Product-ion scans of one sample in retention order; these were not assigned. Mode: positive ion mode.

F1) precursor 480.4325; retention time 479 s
- 97.101=65
- 105.073=68
- 113.131=94
- 123.114=62
- 131.088=79
- 133.084=165
- 134.087=65
- 169.194=59
- 173.926=79
- 177.099=79
- 177.116=76
- 221.136=71
- 235.174=59
- 239.149=267
- 240.151=76
- 254.197=73
- 269.282=76
- 357.328=97
- 359.344=62
- 367.344=65
- 427.342=65
- 435.363=88
- 463.400=999
- 464.403=267
- 465.407=129
- 477.313=62
- 478.356=85
- 480.430=103

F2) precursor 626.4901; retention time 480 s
- 129.056=66
- 141.119=75
- 161.083=63
- 165.130=63
- 165.923=69
- 175.115=66
- 179.113=69
- 199.173=88
- 203.132=66
- 205.109=78
- 225.032=63
- 229.139=72
- 249.139=85
- 262.144=69
- 268.970=63
- 284.266=72
- 299.296=69
- 329.274=72
- 331.732=66
- 371.228=91
- 393.263=75
- 581.473=78
- 608.412=66
- 608.506=72
- 623.330=200
- 624.333=200
- 624.469=110
- 626.485=999

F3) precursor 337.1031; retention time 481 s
- 135.115=62
- 153.989=46
- 163.143=50
- 190.957=53
- 198.133=53
- 237.236=48
- 241.212=57
- 261.259=50
- 279.261=105
- 299.285=46
- 303.894=50
- 335.224=77
- 337.105=999

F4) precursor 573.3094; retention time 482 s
- 106.076=63
- 138.134=57
- 141.113=57
- 142.941=109
- 151.038=52
- 157.987=68
- 163.070=65
- 195.028=54
- 201.108=52
- 244.176=60
- 296.235=54
- 313.276=63
- 333.226=68
- 337.107=114
- 397.303=68
- 399.927=54
- 459.233=63
- 494.436=166
- 495.450=229
- 496.445=54
- 527.994=63
- 536.994=60
- 546.499=71
- 549.561=60
- 552.445=60
- 553.412=68
- 556.453=63
- 573.303=999

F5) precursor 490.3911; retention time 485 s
- 115.111=278
- 117.090=168
- 131.081=84
- 173.152=691
- 174.158=159
- 175.134=111
- 214.155=242
- 231.195=233
- 233.174=84
- 243.176=135
- 247.190=138
- 269.716=200
- 272.195=326
- 289.238=117
- 301.220=144
- 327.764=144
- 330.247=99
- 330.747=120
- 357.290=81
- 405.326=99
- 463.368=99
- 481.872=999
- 482.372=197
- 482.872=206
- 484.349=817
- 484.851=485
- 485.358=174
- 490.385=266

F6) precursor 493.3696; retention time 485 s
- 115.112=376
- 117.091=153
- 173.155=193
- 175.131=153
- 214.154=193
- 231.195=163
- 233.172=119
- 241.199=124
- 243.177=143
- 270.223=129
- 282.288=143
- 330.243=188
- 339.240=119
- 386.784=139
- 396.799=134
- 449.382=124
- 458.815=124
- 481.869=648
- 482.375=272
- 482.872=158
- 483.366=178
- 484.348=391
- 484.851=999
- 485.354=287
- 490.386=247
- 490.889=183
- 491.395=148
- 493.365=791

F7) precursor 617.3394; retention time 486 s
- 107.008=78
- 141.115=48
- 142.942=62
- 213.891=46
- 221.077=46
- 230.158=66
- 242.830=48
- 249.113=48
- 255.230=48
- 269.117=73
- 283.107=48
- 291.719=57
- 309.129=99
- 361.285=60
- 405.316=60
- 449.326=55
- 453.339=48
- 469.360=48
- 497.382=94
- 513.366=57
- 537.385=53
- 537.435=53
- 538.472=128
- 553.408=50
- 577.886=50
- 605.459=48
- 615.492=48
- 617.331=999

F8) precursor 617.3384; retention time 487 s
- 117.092=54
- 131.008=51
- 142.939=154
- 149.133=58
- 165.054=58
- 173.127=51
- 173.156=51
- 197.069=56
- 203.007=54
- 237.071=68
- 266.219=51
- 287.152=51
- 293.184=49
- 409.313=49
- 453.275=49
- 493.415=49
- 494.414=51
- 497.375=107
- 513.370=68
- 534.348=49
- 534.380=49
- 537.418=73
- 538.467=224
- 548.080=56
- 614.686=54
- 614.933=61
- 615.604=49
- 617.330=999

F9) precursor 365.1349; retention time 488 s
- 103.057=52
- 113.000=43
- 139.986=43
- 169.000=46
- 243.106=46
- 304.175=50
- 365.136=999

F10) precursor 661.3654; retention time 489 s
- 145.103=29
- 148.079=31
- 155.136=31
- 177.044=34
- 177.108=41
- 193.051=29
- 195.059=32
- 221.074=34
- 230.143=31
- 239.088=52
- 240.085=48
- 283.115=48
- 309.132=41
- 331.174=32
- 346.193=35
- 356.305=34
- 362.267=50
- 365.217=29
- 537.368=61
- 541.405=159
- 542.412=45
- 581.399=57
- 581.463=45
- 582.499=99
- 583.395=35
- 653.946=36
- 659.479=50
- 661.357=999

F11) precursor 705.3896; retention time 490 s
- 142.939=39
- 169.106=50
- 199.128=55
- 201.122=44
- 205.083=53
- 239.084=35
- 257.089=44
- 277.243=42
- 283.110=42
- 309.115=42
- 353.122=42
- 365.133=120
- 371.233=46
- 377.198=48
- 405.293=46
- 450.316=44
- 541.405=37
- 585.432=401
- 586.429=107
- 587.441=59
- 589.273=42
- 601.422=64
- 645.980=42
- 679.279=44
- 694.981=46
- 702.534=37
- 703.513=61
- 705.384=999

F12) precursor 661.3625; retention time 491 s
- 107.010=55
- 133.085=45
- 137.138=53
- 142.941=62
- 173.150=51
- 197.228=45
- 199.100=75
- 239.085=90
- 265.169=87
- 287.150=49
- 334.271=51
- 355.799=66
- 361.257=73
- 361.284=70
- 385.383=49
- 497.380=66
- 524.826=49
- 527.307=94
- 541.404=196
- 542.411=75
- 557.402=111
- 558.395=51
- 581.448=55
- 642.952=49
- 650.956=132
- 653.013=53
- 659.474=126
- 661.357=999

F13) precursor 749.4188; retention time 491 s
- 123.045=92
- 131.083=92
- 151.034=88
- 192.154=92
- 195.061=84
- 207.018=92
- 243.158=88
- 243.869=84
- 261.118=105
- 269.718=97
- 270.221=172
- 272.188=126
- 349.259=92
- 436.377=88
- 501.307=92
- 514.385=88
- 527.818=92
- 551.263=88
- 585.420=88
- 605.914=88
- 629.461=999
- 630.469=210
- 631.472=126
- 647.477=118
- 648.464=306
- 650.498=122
- 661.342=143
- 666.499=84

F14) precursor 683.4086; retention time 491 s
- 99.046=52
- 123.114=49
- 156.103=52
- 252.169=78
- 281.180=49
- 283.271=49
- 411.338=49
- 439.214=54
- 443.797=49
- 552.893=52
- 559.418=368
- 560.423=54
- 582.463=41
- 599.488=80
- 600.499=72
- 603.443=999
- 604.447=323
- 605.443=78
- 615.519=49
- 661.607=54
- 664.448=54
- 672.977=49
- 673.488=52
- 680.661=72
- 681.484=67

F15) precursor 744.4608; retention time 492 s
- 619.422=49
- 629.459=92
- 647.470=999
- 648.470=348
- 649.477=99

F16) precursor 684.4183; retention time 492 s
- 207.132=45
- 407.312=45
- 423.315=41
- 522.811=41
- 559.419=108
- 560.425=45
- 603.442=999
- 604.443=236
- 605.456=184

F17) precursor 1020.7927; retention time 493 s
- 115.113=422
- 117.089=533
- 231.197=999
- 289.238=622
- 350.256=511
- 388.879=533
- 505.805=533
- 514.358=422
- 577.437=533
- 581.433=466
- 837.445=422
- 881.538=333
- 927.613=488
- 1003.734=333
- 1004.733=377
- 1017.549=289
- 1018.770=422

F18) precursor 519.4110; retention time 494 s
- 99.084=93
- 117.092=246
- 117.111=93
- 173.152=681
- 175.132=169
- 177.090=246
- 185.132=129
- 215.134=93
- 231.195=141
- 232.183=93
- 233.171=230
- 243.180=101
- 272.195=125
- 301.715=93
- 327.764=97
- 356.779=97
- 359.766=97
- 405.320=173
- 414.837=101
- 417.311=93
- 499.244=101
- 510.748=101
- 510.889=999
- 511.392=576
- 511.895=201
- 512.398=101
- 513.374=620
- 513.870=306

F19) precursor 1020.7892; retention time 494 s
- 173.149=77
- 231.194=92
- 233.178=72
- 265.840=54
- 273.147=54
- 347.278=57
- 620.898=54
- 749.414=60
- 794.463=63
- 846.300=66
- 974.231=63
- 1003.741=37
- 1004.766=74
- 1018.173=60
- 1020.776=999

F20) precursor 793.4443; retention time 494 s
- 125.098=44
- 175.134=42
- 222.154=48
- 243.121=42
- 265.093=42
- 269.143=42
- 275.112=42
- 283.120=46
- 284.113=42
- 309.129=40
- 333.037=40
- 338.114=40
- 371.168=61
- 585.428=42
- 641.788=40
- 671.547=69
- 673.479=301
- 674.492=53
- 675.510=44
- 691.501=61
- 692.507=82
- 693.498=107
- 705.386=50
- 713.511=61
- 727.643=48
- 763.502=44
- 791.525=48
- 793.436=999

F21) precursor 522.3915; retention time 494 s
- 99.046=141
- 117.091=258
- 173.155=171
- 174.163=132
- 175.131=151
- 211.204=136
- 229.209=122
- 231.196=195
- 243.177=249
- 243.251=117
- 269.728=210
- 272.198=195
- 299.237=200
- 311.288=219
- 365.289=127
- 371.793=166
- 385.253=146
- 414.829=141
- 510.891=258
- 511.391=517
- 511.897=341
- 513.368=746
- 513.870=253
- 514.374=166
- 519.408=419
- 519.907=273
- 520.415=278
- 522.386=999

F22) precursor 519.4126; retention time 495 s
- 115.113=211
- 117.090=99
- 173.153=320
- 214.150=61
- 215.178=44
- 231.194=236
- 233.173=137
- 243.179=98
- 269.721=99
- 270.217=74
- 270.727=44
- 272.200=61
- 289.235=74
- 291.214=61
- 298.738=50
- 327.762=50
- 330.748=48
- 492.333=42
- 510.398=45
- 510.894=999
- 511.395=601
- 511.899=263
- 513.370=389
- 513.872=399
- 514.372=71
- 514.872=57
- 519.406=651

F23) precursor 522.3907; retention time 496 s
- 115.112=128
- 117.089=122
- 173.154=450
- 174.158=107
- 175.132=85
- 214.153=115
- 231.196=517
- 243.177=354
- 269.719=109
- 272.196=265
- 289.240=162
- 298.742=145
- 299.244=124
- 302.202=96
- 327.758=90
- 359.268=85
- 427.303=105
- 510.892=698
- 511.394=504
- 511.893=196
- 512.396=156
- 513.372=576
- 513.871=312
- 514.366=220
- 519.407=478
- 519.906=517
- 520.407=213
- 522.385=999

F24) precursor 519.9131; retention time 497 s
- 115.111=300
- 117.089=113
- 173.153=298
- 175.132=50
- 193.143=47
- 214.155=61
- 231.196=112
- 232.196=72
- 233.172=78
- 243.179=88
- 269.720=150
- 272.194=96
- 289.236=49
- 291.211=45
- 298.741=128
- 301.219=57
- 327.763=80
- 330.236=74
- 388.278=46
- 505.336=45
- 510.894=999
- 511.392=704
- 511.895=267
- 512.400=53
- 513.369=324
- 513.873=232
- 514.371=47
- 519.905=421

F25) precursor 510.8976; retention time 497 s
- 115.112=816
- 116.119=151
- 117.091=255
- 149.111=129
- 173.154=999
- 174.160=119
- 175.133=183
- 185.134=230
- 214.153=223
- 231.195=349
- 233.175=234
- 241.199=176
- 243.177=111
- 249.216=194
- 269.718=388
- 289.240=230
- 298.736=237
- 327.762=291
- 330.232=162
- 347.283=219
- 348.281=147
- 405.317=119
- 446.318=147
- 463.368=165
- 485.200=129
- 508.392=194
- 509.381=126
- 510.893=963

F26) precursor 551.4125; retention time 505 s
- 115.111=145
- 173.154=350
- 174.158=145
- 218.201=90
- 269.726=98
- 272.192=90
- 278.241=102
- 299.229=90
- 300.283=110
- 301.722=102
- 330.237=114
- 533.520=94
- 534.539=94
- 539.909=602
- 540.416=861
- 540.866=118
- 540.912=322
- 541.414=161
- 542.394=346
- 542.890=338
- 543.399=228
- 548.423=531
- 548.503=161
- 548.926=637
- 549.432=358
- 549.495=157
- 549.910=157
- 551.412=999

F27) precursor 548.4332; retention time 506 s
- 115.113=164
- 117.091=46
- 173.153=306
- 174.154=122
- 175.133=53
- 214.154=54
- 231.196=118
- 232.197=42
- 233.171=61
- 269.720=129
- 270.226=41
- 272.197=126
- 298.743=57
- 301.716=57
- 327.762=73
- 328.258=49
- 330.240=52
- 414.829=61
- 445.331=52
- 463.358=87
- 531.415=64
- 533.535=49
- 539.913=999
- 540.413=325
- 540.917=287
- 541.411=80
- 542.389=95
- 542.893=169

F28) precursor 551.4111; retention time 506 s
- 115.112=155
- 117.092=149
- 173.153=279
- 174.157=141
- 193.147=107
- 214.155=177
- 231.195=155
- 232.197=107
- 233.173=242
- 243.178=129
- 270.220=110
- 291.220=158
- 298.741=98
- 301.214=101
- 327.764=87
- 347.279=118
- 387.267=104
- 539.915=543
- 540.414=698
- 540.912=276
- 542.388=403
- 542.894=403
- 543.391=149
- 548.428=647
- 548.927=526
- 549.430=301
- 549.510=172
- 551.407=999

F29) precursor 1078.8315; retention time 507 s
- 117.087=81
- 173.149=51
- 231.191=57
- 289.249=46
- 363.873=59
- 457.258=65
- 868.017=57
- 868.901=54
- 1075.802=51
- 1078.818=999

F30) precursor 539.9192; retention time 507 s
- 115.111=272
- 173.154=548
- 174.147=138
- 203.163=100
- 214.153=203
- 215.161=86
- 231.192=317
- 233.174=165
- 243.174=134
- 253.196=83
- 264.265=83
- 269.718=179
- 272.195=90
- 289.236=203
- 291.213=121
- 299.245=86
- 299.742=83
- 300.242=83
- 307.144=90
- 331.229=86
- 347.277=103
- 365.280=107
- 429.288=117
- 454.847=90
- 463.375=86
- 484.351=83
- 537.493=121
- 539.916=999

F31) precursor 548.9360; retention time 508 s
- 115.112=220
- 117.090=131
- 173.154=287
- 175.132=129
- 214.155=91
- 231.197=206
- 232.203=60
- 233.176=94
- 234.179=52
- 243.176=96
- 269.722=162
- 272.196=79
- 289.239=75
- 298.741=152
- 299.251=53
- 301.215=109
- 330.241=68
- 356.786=54
- 371.238=75
- 388.281=72
- 405.315=69
- 539.912=999
- 540.414=620
- 540.916=204
- 541.422=93
- 542.389=334
- 542.895=326
- 543.390=122

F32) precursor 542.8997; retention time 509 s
- 115.111=370
- 117.091=295
- 137.108=104
- 173.153=999
- 174.157=93
- 175.130=108
- 214.154=244
- 231.199=183
- 233.176=226
- 241.202=93
- 243.175=313
- 261.710=90
- 269.719=155
- 270.220=323
- 272.198=359
- 298.738=212
- 299.747=162
- 309.223=122
- 327.756=119
- 328.267=219
- 347.279=126
- 405.333=162
- 430.293=101
- 443.830=101
- 537.049=104
- 539.910=442
- 540.408=489
- 540.916=277

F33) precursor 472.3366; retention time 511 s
- 95.082=48
- 107.082=51
- 109.067=51
- 117.088=48
- 125.136=48
- 135.121=79
- 140.120=64
- 151.099=264
- 152.101=70
- 173.086=86
- 177.161=53
- 179.106=99
- 179.180=48
- 189.121=51
- 189.161=77
- 213.162=51
- 215.142=81
- 247.167=101
- 277.146=84
- 289.221=66
- 297.215=101
- 313.317=112
- 316.220=51
- 375.346=999
- 376.347=238
- 377.343=62
- 383.290=66
- 392.408=51

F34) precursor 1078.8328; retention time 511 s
- 115.111=46
- 173.152=46
- 220.076=49
- 233.178=41
- 267.248=49
- 269.874=49
- 269.976=51
- 289.252=49
- 290.244=54
- 383.285=57
- 442.177=54
- 489.937=51
- 538.303=57
- 793.500=49
- 1000.726=49
- 1078.818=999

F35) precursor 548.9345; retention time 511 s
- 115.111=281
- 117.091=246
- 173.156=581
- 174.151=156
- 175.135=211
- 185.145=109
- 214.157=164
- 231.197=363
- 233.177=121
- 243.172=219
- 269.722=133
- 270.221=203
- 272.201=109
- 298.739=168
- 330.231=144
- 407.304=137
- 423.417=117
- 429.279=121
- 539.916=999
- 540.416=921
- 540.913=620
- 542.392=339
- 542.890=304
- 543.393=234
- 547.424=261

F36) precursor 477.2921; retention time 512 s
- 105.032=49
- 106.078=43
- 107.084=47
- 109.973=51
- 238.153=41
- 251.150=43
- 255.225=53
- 265.153=47
- 318.937=45
- 375.341=41
- 376.351=49
- 397.327=999
- 398.329=237

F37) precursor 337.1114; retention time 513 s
- 124.998=999
- 179.009=999
- 205.910=999
- 271.700=952
- 297.328=904
- 316.127=904

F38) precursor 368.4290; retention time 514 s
- 125.138=27
- 197.985=25
- 219.870=22
- 229.049=21
- 235.131=22
- 253.028=25
- 267.268=21
- 285.108=25
- 366.138=107
- 368.425=999

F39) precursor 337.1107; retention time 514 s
- 147.125=999
- 255.095=863
- 335.217=908

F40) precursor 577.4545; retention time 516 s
- 115.110=293
- 117.094=166
- 123.940=182
- 129.058=206
- 155.069=198
- 173.153=388
- 175.131=190
- 212.193=230
- 215.146=159
- 233.178=174
- 241.206=182
- 261.109=182
- 269.714=198
- 272.697=214
- 276.221=190
- 298.737=341
- 299.251=166
- 307.746=222
- 457.339=166
- 483.310=166
- 528.988=174
- 568.928=999
- 569.440=690
- 569.938=357
- 571.404=404
- 571.916=460
- 575.384=166
- 575.420=285

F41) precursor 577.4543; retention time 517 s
- 115.112=40
- 117.092=32
- 173.153=149
- 175.132=39
- 204.148=25
- 231.194=98
- 233.176=51
- 269.721=35
- 272.202=24
- 289.242=31
- 298.743=50
- 301.215=34
- 326.265=24
- 327.756=32
- 385.812=24
- 405.328=31
- 427.313=25
- 438.348=23
- 568.934=285
- 569.436=232
- 569.940=58
- 570.438=27
- 571.410=70
- 571.913=68
- 572.416=35
- 574.884=36
- 575.445=34
- 577.449=999

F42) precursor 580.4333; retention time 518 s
- 115.112=119
- 117.092=88
- 173.154=170
- 175.135=68
- 214.162=68
- 231.193=70
- 251.194=63
- 273.170=53
- 281.247=70
- 289.233=100
- 298.735=90
- 301.722=53
- 327.761=90
- 330.242=76
- 487.313=57
- 568.938=444
- 569.434=393
- 569.938=194
- 570.443=131
- 571.412=137
- 571.908=237
- 572.423=98
- 572.918=80
- 577.445=502
- 577.534=51
- 577.950=551
- 578.448=567
- 580.426=999

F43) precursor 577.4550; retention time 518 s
- 115.111=74
- 117.091=56
- 173.153=160
- 174.158=28
- 175.133=39
- 175.155=23
- 214.159=46
- 231.196=72
- 233.174=51
- 269.716=42
- 272.197=30
- 289.243=32
- 298.742=49
- 327.759=20
- 330.240=26
- 347.279=22
- 356.779=22
- 385.795=20
- 414.828=27
- 485.338=21
- 568.933=387
- 569.435=285
- 569.940=135
- 570.443=33
- 571.410=135
- 571.913=63
- 572.421=29
- 577.448=999

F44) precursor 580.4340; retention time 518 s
- 115.112=211
- 117.091=119
- 173.154=335
- 174.159=66
- 175.131=68
- 214.154=55
- 231.195=149
- 243.173=72
- 251.182=85
- 269.721=88
- 272.196=57
- 299.241=47
- 301.214=51
- 327.758=76
- 347.275=64
- 356.781=61
- 568.933=295
- 569.436=417
- 569.939=209
- 570.443=85
- 571.412=404
- 571.914=168
- 572.411=68
- 572.915=57
- 577.447=842
- 577.950=713
- 578.452=534
- 580.426=999

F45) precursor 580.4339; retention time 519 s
- 115.112=63
- 117.093=95
- 173.154=318
- 175.134=88
- 231.195=107
- 233.177=48
- 241.202=42
- 243.174=52
- 269.721=54
- 270.225=45
- 272.197=43
- 289.235=61
- 298.742=93
- 301.219=57
- 327.758=62
- 330.238=60
- 347.280=42
- 568.933=380
- 569.436=310
- 569.936=266
- 570.443=57
- 571.411=316
- 571.911=106
- 572.413=113
- 577.448=919
- 577.949=798
- 578.450=377
- 580.428=999

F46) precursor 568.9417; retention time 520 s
- 115.110=185
- 117.089=272
- 173.154=818
- 175.132=148
- 231.194=420
- 233.173=303
- 241.199=189
- 243.178=246
- 250.198=129
- 269.721=261
- 270.216=151
- 270.724=182
- 272.198=102
- 298.736=136
- 299.253=117
- 313.201=106
- 327.757=144
- 330.236=132
- 356.787=170
- 405.320=163
- 407.300=136
- 429.280=170
- 441.355=201
- 444.359=98
- 511.871=98
- 521.314=155
- 538.430=151
- 568.935=999

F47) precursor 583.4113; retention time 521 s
- 115.109=129
- 117.088=117
- 118.095=76
- 173.155=119
- 214.156=185
- 233.173=62
- 243.171=96
- 272.203=83
- 289.236=70
- 301.224=125
- 311.223=70
- 330.736=59
- 370.277=59
- 371.240=98
- 371.835=68
- 389.264=64
- 427.307=70
- 571.412=93
- 571.908=297
- 572.412=174
- 572.924=59
- 579.925=817
- 580.426=948
- 580.931=999
- 581.429=431
- 583.408=484

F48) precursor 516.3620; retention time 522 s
- 97.077=42
- 98.067=42
- 122.066=44
- 123.048=44
- 133.087=46
- 158.965=48
- 161.095=44
- 167.106=42
- 177.091=92
- 178.111=90
- 183.135=46
- 183.178=44
- 195.122=94
- 226.949=44
- 236.921=53
- 248.138=42
- 300.811=48
- 313.306=42
- 321.174=48
- 361.991=46
- 377.190=42
- 381.105=44
- 419.371=999
- 420.375=485
- 421.371=94
- 422.375=53
- 436.401=108
- 437.404=44

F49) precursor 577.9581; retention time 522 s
- 115.074=41
- 115.113=88
- 117.094=86
- 173.154=389
- 174.156=46
- 175.131=71
- 214.153=57
- 231.194=111
- 232.195=53
- 233.175=85
- 269.718=62
- 289.236=43
- 298.744=137
- 301.224=57
- 327.760=110
- 328.262=56
- 337.103=43
- 568.933=999
- 569.434=609
- 569.936=255
- 570.439=62
- 571.412=362
- 571.908=187
- 572.414=43

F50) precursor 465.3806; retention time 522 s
- 128.156=360
- 227.181=311
- 239.142=377
- 243.943=311
- 313.250=328
- 421.348=311
- 428.300=344
- 447.416=246
- 463.298=344
- 463.354=999

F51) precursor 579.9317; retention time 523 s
- 115.114=77
- 116.114=28
- 117.091=59
- 173.153=208
- 175.132=30
- 189.153=26
- 231.196=70
- 233.178=45
- 243.174=26
- 251.184=26
- 269.716=37
- 289.236=30
- 291.219=38
- 298.742=66
- 337.109=27
- 357.277=28
- 414.818=40
- 427.307=28
- 568.934=316
- 569.434=310
- 569.935=116
- 570.435=28
- 571.413=145
- 571.909=66
- 572.413=41
- 577.448=493
- 577.948=624
- 579.926=999

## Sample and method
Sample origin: Homo sapiens
Instrument: maXis
Study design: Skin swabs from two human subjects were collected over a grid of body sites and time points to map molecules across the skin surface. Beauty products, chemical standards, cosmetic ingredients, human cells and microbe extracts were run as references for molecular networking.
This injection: material: skin swab
Data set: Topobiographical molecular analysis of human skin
